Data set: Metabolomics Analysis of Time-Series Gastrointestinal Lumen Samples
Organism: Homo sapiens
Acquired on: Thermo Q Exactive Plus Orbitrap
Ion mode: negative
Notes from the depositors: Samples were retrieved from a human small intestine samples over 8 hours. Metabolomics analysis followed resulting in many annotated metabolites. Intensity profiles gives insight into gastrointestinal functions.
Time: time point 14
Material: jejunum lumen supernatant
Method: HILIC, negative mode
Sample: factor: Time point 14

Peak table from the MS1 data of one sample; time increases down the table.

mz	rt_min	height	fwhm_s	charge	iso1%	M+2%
448.2472	4.93	1.3e5	6	-	-	-
140.9844	4.94	8.5e4	3	-	-	-
448.1224	4.94	3.3e5	3	1	26	-
231.0501	4.94	8.2e4	3	-	-	-
448.3628	4.95	1.5e5	2	-	-	-
449.3557	4.95	8.1e4	3	-	-	-
548.2307	4.95	2.4e5	10	-	-	-
649.3680	4.95	8.7e4	3	-	-	-
449.4910	4.95	8.3e4	3	-	-	-
200.0550	4.95	3.7e5	4	1	7	-
540.3346	4.96	2.0e5	2	1	29	-
132.8662	4.96	5.7e5	4	-	-	-
421.0439	4.96	1.5e5	6	1	14	-
339.0917	4.97	2.4e5	4	1	10	-
516.2915	4.98	2.0e5	14	-	-	-
116.0238	4.98	1.0e5	35	-	-	-
167.0546	4.98	7.5e4	3	-	-	-
61.9868	4.99	1.5e5	9	-	-	-
294.6183	5.00	2.1e5	2	2	33	-
323.0971	5.01	3.8e5	3	1	11	3
423.2851	5.01	1.7e5	2	1	26	-
185.0441	5.01	1.4e5	7	-	-	-
187.0234	5.01	9.0e4	9	-	-	-
115.9191	5.01	3.2e5	20	-	-	-
241.0706	5.01	5.2e5	5	1	12	-
365.1131	5.01	2.3e5	20	-	-	-
261.0871	5.01	2.2e5	4	1	17	-
115.0192	5.01	1.6e5	2	-	-	-
301.6261	5.01	1.6e5	2	-	-	-
197.0442	5.01	1.2e5	5	1	13	-
137.0228	5.01	9.2e4	37	-	-	-
209.0442	5.01	7.8e4	4	-	-	-
61.9868	5.02	1.9e5	1	-	-	-
323.6211	5.03	1.0e5	3	2	29	-
273.0610	5.04	8.8e4	5	-	-	-
531.2979	5.04	9.2e4	4	1	31	-
281.0868	5.05	3.7e5	4	1	11	-
227.1025	5.05	1.4e5	5	1	11	-
212.0553	5.06	1.9e5	6	1	12	-
268.6377	5.06	7.4e4	4	-	-	-
190.0496	5.07	3.5e5	4	-	-	-
294.6183	5.07	2.2e5	2	2	29	-
165.0178	5.08	2.3e5	6	-	-	-
61.9868	5.08	2.3e5	5	-	-	-
423.2851	5.08	8.1e4	2	-	-	-
134.8634	5.08	4.9e5	14	-	-	-
301.6262	5.09	1.5e5	2	2	29	-
279.0379	5.10	4.1e5	4	1	11	32
289.0666	5.10	3.5e5	3	1	10	4
309.0815	5.10	1.0e5	4	-	-	-
306.0568	5.10	1.0e5	3	-	-	-
112.9840	5.10	3.5e5	8	-	-	-
208.0602	5.12	3.4e5	5	1	12	-
143.0333	5.12	2.1e5	6	1	7	-
115.0192	5.12	2.1e5	8	-	-	-
224.0552	5.12	1.6e5	5	-	-	-
211.0599	5.12	8.7e4	10	-	-	-
425.2393	5.13	9.1e4	4	1	25	-
182.0444	5.13	2.8e5	6	1	11	-
134.8930	5.13	9.8e4	5	-	-	-
257.0656	5.13	1.3e5	5	1	14	-
173.0441	5.14	1.0e5	12	-	-	-
224.0607	5.15	1.2e5	2	2	24	-
213.0862	5.15	1.0e5	4	-	-	-
323.6211	5.15	7.9e4	4	-	-	-
100.9320	5.16	5.9e5	10	-	-	-
227.0549	5.16	1.3e5	7	1	13	-
481.2427	5.16	1.2e5	4	-	-	-
397.1336	5.16	7.4e4	3	1	22	-
115.0192	5.16	2.0e5	4	-	-	-
140.9844	5.17	9.0e4	10	-	-	-
504.3318	5.17	7.6e4	4	1	32	-
236.0553	5.17	5.3e5	13	-	-	-
65.0129	5.18	1.8e5	1	-	-	-
204.0864	5.18	9.7e4	4	-	-	-
156.0651	5.19	2.1e5	6	1	9	-
140.9844	5.19	8.2e4	3	-	-	-
112.9840	5.20	3.6e5	12	-	-	-
351.0922	5.20	1.5e5	4	1	15	-
341.0632	5.20	1.1e5	4	1	16	33
138.0180	5.21	7.9e4	32	-	-	-
201.0252	5.22	2.7e5	3	1	5	-
115.0133	5.22	2.2e5	3	-	-	-
158.0192	5.22	2.2e5	3	1	6	-
203.0548	5.22	8.5e4	7	-	-	-
140.9844	5.23	8.4e4	2	-	-	-
390.2386	5.24	1.5e5	3	1	25	-
160.9340	5.25	1.0e5	27	-	-	-
65.0129	5.26	1.9e5	4	-	-	-
61.9868	5.27	2.1e5	2	-	-	-
524.2671	5.27	1.2e5	2	1	34	-
129.0177	5.27	8.1e4	32	-	-	-
239.0550	5.27	1.3e5	4	1	10	-
156.0287	5.27	1.2e5	6	-	-	-
112.0500	5.28	2.6e5	3	-	-	-
273.0609	5.28	1.3e5	3	1	11	-
295.1037	5.28	9.6e4	3	-	-	-
140.9845	5.28	8.9e4	2	-	-	-
224.0606	5.29	3.5e5	5	2	20	-
195.8095	5.30	1.0e5	3	-	-	-
